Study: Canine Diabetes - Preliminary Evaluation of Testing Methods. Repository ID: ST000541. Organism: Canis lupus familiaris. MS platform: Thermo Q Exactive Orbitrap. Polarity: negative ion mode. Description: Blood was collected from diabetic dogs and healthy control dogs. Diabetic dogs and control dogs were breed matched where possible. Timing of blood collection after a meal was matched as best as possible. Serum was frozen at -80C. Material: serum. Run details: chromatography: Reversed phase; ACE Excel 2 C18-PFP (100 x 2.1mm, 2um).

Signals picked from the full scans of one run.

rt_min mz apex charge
0.72 384.954 3.1e5 -
0.72 148.944 3.1e5 -
0.72 274.989 3.0e5 -
0.72 231.063 2.8e5 -
0.72 498.805 2.6e5 -
0.72 382.957 2.5e5 -
0.72 556.763 2.3e5 -
0.72 564.784 2.2e5 -
0.72 334.944 2.2e5 -
0.72 471.760 2.1e5 -
0.72 444.883 2.0e5 -
0.72 254.044 2.0e5 -
0.72 504.838 2.0e5 -
0.72 204.906 1.9e5 -
0.72 114.019 9.3e4 -
0.72 322.932 6.3e5 -
0.72 332.947 6.0e5 -
0.72 173.009 6.0e5 -
0.72 146.947 5.9e5 -
0.72 434.855 5.7e5 -
0.72 330.949 5.6e5 -
0.72 376.897 5.6e5 -
0.72 328.965 5.4e5 -
0.72 211.079 5.2e5 -
0.72 292.059 5.1e5 -
0.72 264.972 4.6e5 -
0.72 148.062 4.3e5 -
0.72 380.890 4.1e5 -
0.72 249.953 4.0e5 -
0.72 243.918 3.8e5 -
0.72 307.912 3.6e5 -
0.72 338.963 3.1e5 -
0.72 446.879 3.0e5 -
0.72 326.995 2.7e5 -
0.72 170.855 2.7e5 -
0.72 273.004 2.0e5 -
0.72 289.021 3.7e5 -
0.72 350.016 3.6e5 -
0.72 283.001 3.5e5 -
0.72 141.019 3.0e5 -
0.72 146.994 2.6e5 -
0.72 247.022 2.2e5 -
0.72 233.024 2.2e5 -
0.72 245.057 1.8e5 -
0.72 174.017 1.3e5 -
0.72 525.891 1.0e5 -
0.72 250.993 1.0e5 -
0.72 393.081 2.2e5 -
0.72 186.988 1.3e5 -
0.72 357.060 1.2e5 -
0.72 249.021 1.2e5 -
0.73 182.950 4.5e5 -
0.73 142.998 4.4e5 -
0.73 285.054 4.3e5 -
0.73 341.016 3.3e5 -
0.73 231.027 6.3e5 -
0.73 115.004 6.2e5 -
0.73 146.059 4.5e5 -
0.73 132.030 4.1e5 -
0.73 207.015 3.3e5 -
0.73 127.004 3.0e5 -
0.73 261.076 2.5e5 -
0.73 231.010 2.0e5 -
0.73 219.014 4.5e5 -
0.73 239.041 3.8e5 -
0.73 157.014 3.5e5 -
0.73 130.999 3.5e5 -
0.73 216.692 2.5e5 -
0.73 205.000 2.0e5 -
0.73 230.984 1.4e5 -
0.74 275.054 4.8e5 -
0.74 245.043 3.6e5 -
0.74 220.037 3.4e5 -
0.74 205.035 2.8e5 -
0.74 157.009 2.2e5 -
0.74 183.007 5.0e5 -
0.74 365.090 4.0e5 -
0.74 162.041 3.8e5 -
0.74 99.008 3.6e5 -
0.74 237.025 3.3e5 -
0.74 381.085 3.2e5 -
0.74 410.099 2.9e5 -
0.74 226.986 1.2e5 -
0.74 161.057 1.0e5 -
0.74 167.997 5.7e5 -
0.74 298.114 4.4e5 -
0.74 383.100 4.4e5 -
0.74 140.986 4.1e5 -
0.74 187.037 4.1e5 -
0.74 128.035 3.9e5 -
0.74 256.966 3.1e5 -
0.74 100.016 2.6e5 -
0.74 242.031 2.2e5 -
0.74 150.023 1.9e5 -
0.74 363.074 1.1e5 -
0.74 382.104 9.5e4 -
0.75 267.036 4.7e5 -
0.75 152.996 4.5e5 -
0.75 81.978 3.5e5 -
0.75 72.992 3.2e5 -
0.75 160.038 2.7e5 -
0.75 286.059 1.8e5 -
0.75 291.016 9.3e4 -
0.75 546.173 8.1e4 -
0.75 168.025 7.5e4 -
0.75 447.031 5.4e5 1
0.75 205.052 5.2e5 -
0.75 240.033 4.6e5 -
0.75 166.028 4.5e5 -
0.75 547.169 3.6e5 -
0.75 251.041 3.5e5 -
0.75 457.101 3.4e5 -
0.75 405.080 2.1e5 -
0.75 321.027 9.2e4 -
0.75 403.081 4.5e5 -
0.75 168.981 3.7e5 -
0.75 379.068 3.1e5 -
0.75 313.041 3.1e5 -
0.75 305.054 3.1e5 -
0.75 136.007 3.0e5 -
0.75 554.159 2.8e5 -
0.75 249.042 2.5e5 -
0.75 130.051 2.4e5 -
0.75 306.100 2.3e5 -
0.75 263.019 2.2e5 -
0.75 409.080 2.0e5 -
0.75 125.991 1.8e5 -
0.75 140.002 1.7e5 -
0.75 185.004 1.6e5 -
0.75 157.027 7.3e4 -
0.76 242.079 5.9e5 -
0.76 156.895 5.1e5 -
0.76 293.032 2.2e5 -
0.76 321.043 2.1e5 -
0.76 397.079 8.8e4 -
0.76 177.002 4.1e5 -
0.76 288.053 2.8e5 -
0.76 350.077 2.5e5 -
0.76 352.094 2.4e5 -
0.76 114.984 2.4e5 -
0.76 350.030 2.3e5 -
0.76 225.986 2.0e5 -
0.76 84.951 1.9e5 -
0.76 126.995 1.9e5 -
0.76 178.815 1.9e5 -
0.76 274.024 1.9e5 -
0.76 247.039 1.2e5 -
0.76 85.009 9.2e4 -
0.76 247.026 3.2e5 -
0.76 206.002 3.0e5 -
0.76 301.003 2.5e5 -
0.76 321.063 2.5e5 -
0.76 205.083 1.9e5 -
0.76 337.094 1.9e5 -
0.76 146.867 1.8e5 -
0.76 511.129 1.8e5 -
0.76 213.008 1.7e5 -
0.76 299.070 1.6e5 -
0.76 170.997 1.3e5 -
0.77 297.074 5.1e5 -
0.77 262.073 3.0e5 -
0.77 303.002 2.2e5 -
0.77 300.009 2.0e5 -
0.77 275.092 1.9e5 -
0.77 265.073 1.5e5 -
0.77 222.765 1.2e5 -
0.77 187.019 4.7e5 -
0.77 256.059 4.7e5 -
0.77 307.047 4.0e5 1
0.77 309.064 3.8e5 -
0.77 94.980 3.6e5 -
0.77 250.093 2.3e5 -
0.77 302.006 1.9e5 -
0.77 252.066 1.5e5 -
0.77 280.031 1.5e5 -
0.77 214.084 1.3e5 -
0.77 263.057 9.3e4 -
0.77 178.029 9.1e4 -
0.77 335.023 9.0e4 -
0.77 171.041 5.7e5 -
0.77 71.013 4.1e5 -
0.77 234.066 3.7e5 -
0.77 343.090 2.7e5 -
0.77 279.955 1.9e5 -
0.77 203.983 1.7e5 -
0.77 244.027 1.6e5 -
0.77 339.073 1.4e5 -
0.77 333.059 1.4e5 -
0.77 176.817 1.1e5 -
0.77 175.047 8.9e4 -
0.77 307.115 5.3e5 -
0.77 167.013 5.0e5 -
0.77 166.018 4.1e5 -
0.77 280.104 2.3e5 -
0.77 132.086 2.1e5 -
0.77 218.078 1.8e5 -
0.77 346.091 1.7e5 -
0.77 157.062 1.6e5 -
0.77 335.042 1.6e5 -
0.77 281.953 1.6e5 -
